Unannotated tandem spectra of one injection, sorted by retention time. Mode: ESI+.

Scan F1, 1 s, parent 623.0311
mz=623.0316 int=84
mz=558.0138 int=33
mz=540.0023 int=100
mz=477.9847 int=44
mz=475.9884 int=25
mz=455.9817 int=21
mz=415.9652 int=13
mz=413.9698 int=16
mz=393.9620 int=22
mz=331.9431 int=11

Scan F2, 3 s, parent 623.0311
mz=623.0314 int=100
mz=558.0143 int=29
mz=540.0035 int=90
mz=477.9835 int=32
mz=475.9889 int=17
mz=455.9832 int=12
mz=415.9653 int=11
mz=413.9692 int=11
mz=393.9618 int=20
mz=331.9420 int=12

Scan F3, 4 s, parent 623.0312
mz=623.0309 int=100
mz=558.0167 int=24
mz=540.0027 int=79
mz=477.9855 int=33
mz=475.9874 int=15
mz=455.9813 int=14
mz=415.9663 int=13
mz=413.9700 int=9
mz=393.9617 int=18
mz=331.9424 int=9

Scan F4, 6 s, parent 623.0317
mz=623.0312 int=100
mz=558.0143 int=30
mz=541.0063 int=10
mz=540.0038 int=95
mz=477.9858 int=33
mz=475.9885 int=22
mz=455.9804 int=19
mz=415.9655 int=10
mz=413.9684 int=12
mz=393.9625 int=19

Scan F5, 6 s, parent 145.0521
mz=145.0518 int=51
mz=130.0216 int=7
mz=129.0235 int=19
mz=128.0228 int=100
mz=127.0142 int=4
mz=121.9926 int=7
mz=91.0249 int=7
mz=84.9257 int=6

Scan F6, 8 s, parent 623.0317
mz=623.0316 int=100
mz=558.0144 int=28
mz=541.0059 int=10
mz=540.0032 int=87
mz=477.9836 int=35
mz=475.9896 int=21
mz=455.9827 int=14
mz=415.9642 int=11
mz=413.9693 int=13
mz=393.9625 int=19

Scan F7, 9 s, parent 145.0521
mz=145.0511 int=35
mz=129.0190 int=23
mz=128.0226 int=100
mz=113.0037 int=6
mz=101.0084 int=11
mz=84.9292 int=5
mz=77.0069 int=4

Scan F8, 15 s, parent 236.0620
mz=236.0628 int=16
mz=192.0716 int=3
mz=179.0387 int=2
mz=177.0438 int=40
mz=164.0161 int=7
mz=163.0230 int=4
mz=162.0200 int=100
mz=149.9895 int=3
mz=148.9873 int=55
mz=136.0128 int=3

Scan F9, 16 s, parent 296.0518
mz=296.0528 int=7
mz=236.9753 int=19
mz=212.8314 int=3
mz=161.9717 int=13
mz=154.1102 int=3
mz=117.9783 int=3
mz=114.0044 int=6
mz=105.0813 int=5
mz=104.0783 int=100
mz=86.0658 int=26

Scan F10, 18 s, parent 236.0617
mz=236.0610 int=13
mz=177.0462 int=22
mz=162.0904 int=24
mz=162.0197 int=100
mz=148.9858 int=46
mz=147.0560 int=10
mz=144.0818 int=10
mz=132.0415 int=13
mz=130.0246 int=29
mz=87.0114 int=10

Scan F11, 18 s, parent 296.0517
mz=296.0509 int=7
mz=239.0219 int=3
mz=236.9744 int=22
mz=161.9712 int=13
mz=118.0581 int=6
mz=116.0435 int=19
mz=105.0816 int=9
mz=104.0784 int=100
mz=86.0658 int=21
mz=70.0322 int=4

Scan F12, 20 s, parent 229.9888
mz=196.0412 int=82
mz=171.0536 int=29
mz=150.0312 int=13
mz=142.0618 int=100
mz=125.0453 int=58
mz=116.0435 int=22
mz=114.0278 int=21
mz=112.0237 int=40
mz=84.0500 int=20
mz=70.0328 int=48

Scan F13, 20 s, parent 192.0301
mz=150.0157 int=5
mz=132.0037 int=36
mz=118.0583 int=6
mz=113.9912 int=22
mz=104.0061 int=14
mz=98.9783 int=30
mz=85.9931 int=100
mz=84.0137 int=7
mz=76.0076 int=8
mz=70.9804 int=14

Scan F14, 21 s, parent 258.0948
mz=258.0927 int=4
mz=184.0525 int=41
mz=166.0401 int=8
mz=125.0167 int=5
mz=124.9735 int=70
mz=124.0130 int=100
mz=105.0820 int=3
mz=104.0786 int=53
mz=98.9553 int=11
mz=86.0657 int=21

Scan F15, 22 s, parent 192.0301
mz=150.0158 int=4
mz=132.0039 int=34
mz=113.9909 int=17
mz=104.0058 int=13
mz=98.9788 int=33
mz=85.9930 int=100
mz=84.0158 int=3
mz=81.9740 int=5
mz=76.0078 int=9
mz=70.9802 int=15

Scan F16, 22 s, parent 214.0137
mz=214.0140 int=7
mz=153.0791 int=5
mz=143.0625 int=5
mz=116.0435 int=37
mz=110.0426 int=5
mz=98.0304 int=7
mz=84.0508 int=9
mz=72.0478 int=17
mz=71.0363 int=7
mz=70.0324 int=100

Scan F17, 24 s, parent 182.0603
mz=136.0508 int=55
mz=123.0179 int=41
mz=119.0226 int=56
mz=118.0384 int=8
mz=109.0373 int=6
mz=107.0207 int=19
mz=105.0161 int=6
mz=95.0200 int=43
mz=91.0244 int=100
mz=77.0062 int=6

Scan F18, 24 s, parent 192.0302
mz=132.0762 int=8
mz=132.0030 int=29
mz=113.9914 int=24
mz=104.0068 int=14
mz=98.9782 int=33
mz=86.0656 int=28
mz=85.9929 int=100
mz=84.0134 int=6
mz=81.9718 int=6
mz=70.9810 int=12

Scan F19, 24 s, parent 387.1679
mz=327.1438 int=29
mz=309.1313 int=24
mz=291.1201 int=44
mz=180.0808 int=97
mz=163.0531 int=54
mz=162.0690 int=100
mz=152.0832 int=31
mz=150.0675 int=39
mz=130.0247 int=20
mz=124.0493 int=52

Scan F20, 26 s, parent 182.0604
mz=147.0195 int=6
mz=137.0533 int=7
mz=136.0508 int=73
mz=123.0174 int=42
mz=119.0221 int=63
mz=107.0211 int=21
mz=105.0165 int=9
mz=95.0197 int=50
mz=91.0242 int=100
mz=77.0072 int=6

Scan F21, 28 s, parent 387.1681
mz=327.1429 int=25
mz=309.1328 int=23
mz=291.1205 int=39
mz=180.0807 int=92
mz=163.0531 int=51
mz=162.0687 int=100
mz=152.0839 int=25
mz=150.0673 int=35
mz=130.0243 int=23
mz=124.0495 int=53

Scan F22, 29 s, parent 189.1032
mz=158.0647 int=5
mz=142.1000 int=16
mz=120.0542 int=9
mz=110.0434 int=11
mz=100.0488 int=11
mz=86.0659 int=100
mz=85.0574 int=7
mz=84.0500 int=11
mz=81.0129 int=5

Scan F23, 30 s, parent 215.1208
mz=117.0457 int=2
mz=116.0434 int=100
mz=73.0532 int=3
mz=72.0483 int=85
mz=70.0324 int=32

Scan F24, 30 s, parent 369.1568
mz=291.1195 int=17
mz=180.0802 int=62
mz=163.0520 int=24
mz=162.0688 int=100
mz=152.0845 int=20
mz=145.0401 int=42
mz=138.0664 int=20
mz=136.0513 int=18
mz=124.0490 int=53
mz=110.0433 int=19

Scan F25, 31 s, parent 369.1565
mz=291.1212 int=20
mz=180.0804 int=61
mz=163.0542 int=26
mz=162.0683 int=100
mz=152.0827 int=29
mz=145.0402 int=30
mz=138.0668 int=20
mz=136.0513 int=19
mz=124.0494 int=66
mz=84.0135 int=17

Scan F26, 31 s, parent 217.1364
mz=172.0181 int=2
mz=139.9774 int=2
mz=131.0349 int=2
mz=117.0475 int=7
mz=116.0435 int=84
mz=95.0188 int=3
mz=84.9279 int=2
mz=84.0118 int=3
mz=72.0482 int=100
mz=70.0322 int=39

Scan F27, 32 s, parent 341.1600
mz=291.1210 int=31
mz=273.1088 int=26
mz=245.1122 int=56
mz=228.0848 int=28
mz=177.0704 int=43
mz=166.0639 int=41
mz=163.0522 int=36
mz=162.0678 int=78
mz=138.0672 int=38
mz=120.0549 int=100

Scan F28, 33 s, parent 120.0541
mz=120.0537 int=18
mz=118.0373 int=9
mz=105.0166 int=54
mz=104.0293 int=12
mz=103.0252 int=100
mz=102.0168 int=9
mz=95.0201 int=26
mz=91.0242 int=43
mz=78.0099 int=11
mz=77.0068 int=76

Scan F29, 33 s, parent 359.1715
mz=291.1205 int=65
mz=273.1085 int=35
mz=245.1121 int=44
mz=194.0980 int=33
mz=180.0804 int=39
mz=163.0532 int=73
mz=162.0686 int=100
mz=150.0675 int=41
mz=138.0663 int=57
mz=130.0239 int=42

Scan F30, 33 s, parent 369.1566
mz=180.0805 int=57
mz=166.0641 int=24
mz=163.0523 int=23
mz=162.0683 int=100
mz=152.0836 int=37
mz=146.0198 int=19
mz=145.0406 int=30
mz=138.0660 int=24
mz=124.0495 int=55
mz=120.0540 int=99

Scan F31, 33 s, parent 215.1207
mz=116.0434 int=100
mz=110.0419 int=2
mz=86.0638 int=3
mz=84.9293 int=3
mz=72.0482 int=28
mz=70.0322 int=24

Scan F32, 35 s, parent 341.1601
mz=273.1073 int=6
mz=245.1127 int=6
mz=228.0836 int=5
mz=217.0777 int=6
mz=177.0704 int=7
mz=166.0641 int=41
mz=163.0530 int=6
mz=162.0684 int=15
mz=121.0565 int=9
mz=120.0540 int=100

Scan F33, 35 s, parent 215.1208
mz=129.0777 int=3
mz=117.0462 int=5
mz=116.0436 int=100
mz=110.9493 int=2
mz=110.0439 int=5
mz=109.0010 int=3
mz=72.0486 int=23
mz=70.0328 int=35

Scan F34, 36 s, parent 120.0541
mz=120.0529 int=16
mz=118.0374 int=19
mz=105.0424 int=8
mz=105.0156 int=36
mz=104.0274 int=15
mz=103.0254 int=100
mz=102.0186 int=19
mz=95.0189 int=29
mz=91.0242 int=22
mz=77.0066 int=55

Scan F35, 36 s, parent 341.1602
mz=245.1113 int=39
mz=228.0847 int=33
mz=217.0793 int=30
mz=189.0821 int=25
mz=177.0696 int=27
mz=166.0634 int=34
mz=163.0536 int=33
mz=162.0692 int=73
mz=138.0672 int=36
mz=120.0541 int=100

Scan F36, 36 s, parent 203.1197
mz=158.0950 int=17
mz=157.1093 int=6
mz=132.0759 int=24
mz=116.0445 int=8
mz=115.0280 int=6
mz=110.0346 int=5
mz=98.0637 int=6
mz=87.0707 int=8
mz=86.0664 int=100
mz=69.0372 int=11

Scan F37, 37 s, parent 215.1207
mz=215.1205 int=3
mz=141.9932 int=3
mz=128.9588 int=3
mz=117.0463 int=4
mz=116.0435 int=100
mz=86.0630 int=6
mz=84.9285 int=6
mz=84.0156 int=3
mz=72.0480 int=35
mz=70.0331 int=29

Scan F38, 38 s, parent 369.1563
mz=291.1211 int=15
mz=217.0792 int=16
mz=189.0818 int=16
mz=180.0807 int=60
mz=163.0529 int=26
mz=162.0684 int=100
mz=152.0839 int=18
mz=145.0408 int=32
mz=135.0539 int=15
mz=124.0498 int=51

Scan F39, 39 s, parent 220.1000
mz=202.0876 int=28
mz=184.0754 int=24
mz=142.0618 int=27
mz=132.0770 int=15
mz=124.0495 int=100
mz=97.9946 int=36
mz=96.0510 int=13
mz=95.0195 int=22
mz=90.0244 int=19
mz=86.0656 int=30

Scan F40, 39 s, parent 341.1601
mz=291.1203 int=29
mz=273.1089 int=30
mz=245.1118 int=54
mz=228.0850 int=32
mz=217.0782 int=32
mz=189.0809 int=31
mz=177.0698 int=45
mz=163.0545 int=31
mz=162.0685 int=100
mz=138.0674 int=38

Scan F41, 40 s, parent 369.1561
mz=217.0783 int=20
mz=180.0804 int=64
mz=163.0520 int=52
mz=162.0686 int=100
mz=152.0828 int=19
mz=145.0394 int=21
mz=138.0657 int=20
mz=134.0719 int=19
mz=130.0242 int=19
mz=124.0493 int=71

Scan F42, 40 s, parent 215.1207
mz=169.1128 int=6
mz=157.0079 int=7
mz=141.0483 int=5
mz=116.0436 int=100
mz=110.0465 int=7
mz=86.0651 int=6
mz=84.9290 int=6
mz=84.0499 int=6
mz=72.0486 int=36
mz=70.0324 int=35

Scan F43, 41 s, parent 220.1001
mz=202.0877 int=29
mz=184.0763 int=27
mz=142.0626 int=35
mz=124.0494 int=100
mz=120.0539 int=66
mz=97.9946 int=55
mz=95.0203 int=27
mz=90.0246 int=35
mz=86.0665 int=22
mz=85.0344 int=16

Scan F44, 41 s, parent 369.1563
mz=273.1083 int=17
mz=180.0809 int=36
mz=163.0527 int=91
mz=162.0688 int=100
mz=152.0835 int=17
mz=145.0425 int=18
mz=135.0542 int=18
mz=130.0240 int=27
mz=124.0493 int=47
mz=84.0141 int=19

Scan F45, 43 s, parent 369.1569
mz=291.1227 int=16
mz=222.0945 int=17
mz=180.0812 int=49
mz=163.0523 int=100
mz=162.0685 int=93
mz=138.0670 int=18
mz=135.0551 int=24
mz=130.0241 int=35
mz=124.0493 int=44
mz=84.0139 int=25

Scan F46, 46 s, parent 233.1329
mz=163.0524 int=17
mz=141.9924 int=11
mz=139.9770 int=19
mz=132.0751 int=15
mz=123.9810 int=22
mz=121.9672 int=12
mz=120.0536 int=26
mz=86.0656 int=20
mz=84.9976 int=100
mz=74.0288 int=28

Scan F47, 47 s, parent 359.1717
mz=291.1205 int=68
mz=273.1090 int=38
mz=245.1119 int=51
mz=194.0976 int=32
mz=180.0810 int=33
mz=163.0530 int=83
mz=162.0687 int=100
mz=150.0676 int=42
mz=138.0668 int=51
mz=130.0244 int=42

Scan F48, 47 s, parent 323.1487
mz=304.0998 int=14
mz=189.0839 int=20
mz=178.0731 int=14
mz=177.0686 int=100
mz=163.0525 int=14
mz=162.0690 int=17
mz=149.0730 int=12
mz=145.0415 int=26
mz=130.0227 int=12
mz=119.0573 int=12

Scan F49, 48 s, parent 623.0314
mz=623.0316 int=100
mz=558.0155 int=27
mz=541.0081 int=9
mz=540.0027 int=92
mz=477.9842 int=34
mz=475.9875 int=16
mz=455.9813 int=15
mz=415.9669 int=9
mz=413.9674 int=11
mz=393.9603 int=20

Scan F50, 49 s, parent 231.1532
mz=163.0539 int=2
mz=119.0592 int=2
mz=116.0429 int=10
mz=86.0659 int=100
mz=84.9977 int=12
mz=83.0300 int=2
mz=72.0484 int=4
mz=70.0336 int=3
mz=69.0367 int=11

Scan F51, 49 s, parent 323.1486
mz=304.1021 int=12
mz=194.0996 int=11
mz=178.0724 int=11
mz=177.0699 int=100
mz=162.0678 int=11
mz=149.0728 int=14
mz=145.0405 int=21
mz=138.0652 int=13
mz=130.0232 int=14
mz=121.0383 int=10

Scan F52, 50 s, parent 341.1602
mz=291.1198 int=44
mz=273.1090 int=32
mz=245.1120 int=62
mz=228.0839 int=38
mz=217.0789 int=45
mz=189.0824 int=38
mz=177.0697 int=59
mz=163.0524 int=31
mz=162.0684 int=100
mz=138.0663 int=35

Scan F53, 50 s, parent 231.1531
mz=229.1416 int=2
mz=165.1162 int=2
mz=117.0458 int=5
mz=116.0432 int=82
mz=87.0690 int=4
mz=86.0662 int=100
mz=84.9971 int=2
mz=84.0515 int=2
mz=70.0323 int=50
mz=69.0372 int=11

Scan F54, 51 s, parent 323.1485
mz=178.0731 int=12
mz=177.0698 int=100
mz=162.0684 int=10
mz=149.0713 int=18
mz=145.0402 int=30
mz=138.0646 int=11
mz=121.0382 int=14
mz=117.0447 int=18
mz=116.0433 int=11
mz=84.0132 int=11

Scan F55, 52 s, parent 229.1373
mz=229.1351 int=4
mz=149.9903 int=2
mz=139.9773 int=2
mz=117.0465 int=4
mz=116.0436 int=100
mz=86.0658 int=69
mz=71.0344 int=4
mz=70.0326 int=76
mz=69.0371 int=5
mz=68.0158 int=2

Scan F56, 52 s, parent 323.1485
mz=178.0724 int=8
mz=177.0695 int=100
mz=163.0524 int=10
mz=162.0679 int=13
mz=149.0720 int=14
mz=145.0404 int=20
mz=138.0662 int=12
mz=130.0250 int=8
mz=121.0378 int=12
mz=117.0430 int=9

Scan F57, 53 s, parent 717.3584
mz=342.1633 int=14
mz=341.1599 int=66
mz=323.1485 int=16
mz=309.1323 int=26
mz=292.1236 int=18
mz=291.1206 int=100
mz=273.1088 int=11
mz=194.0973 int=13
mz=177.0696 int=18
mz=162.0688 int=24

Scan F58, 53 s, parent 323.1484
mz=177.0694 int=100
mz=163.0525 int=13
mz=162.0688 int=13
mz=162.0444 int=7
mz=149.0721 int=16
mz=145.0410 int=24
mz=138.0668 int=14
mz=130.0242 int=8
mz=121.0383 int=9
mz=117.0424 int=14

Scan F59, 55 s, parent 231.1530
mz=118.0579 int=3
mz=117.0465 int=6
mz=116.0433 int=70
mz=87.0700 int=6
mz=86.0656 int=100
mz=84.0142 int=4
mz=72.0482 int=35
mz=70.0324 int=26
mz=69.0363 int=5

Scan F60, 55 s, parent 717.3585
mz=341.1601 int=72
mz=327.1442 int=13
mz=323.1477 int=14
mz=309.1325 int=27
mz=292.1240 int=22
mz=291.1210 int=100
mz=194.0985 int=12
mz=180.0801 int=13
mz=177.0701 int=17
mz=162.0689 int=22

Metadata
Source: Tricholoma inamoenum
Mass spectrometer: impact HD
Study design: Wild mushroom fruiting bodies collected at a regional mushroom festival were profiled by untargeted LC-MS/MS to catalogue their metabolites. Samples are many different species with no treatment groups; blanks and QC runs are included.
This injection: material: mushroom fruiting body tissue; setting: wild collected, mushroom festival, rural; extract: methanol
Data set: Mount Pisgah Mushrooms 2019 Samples
Accession: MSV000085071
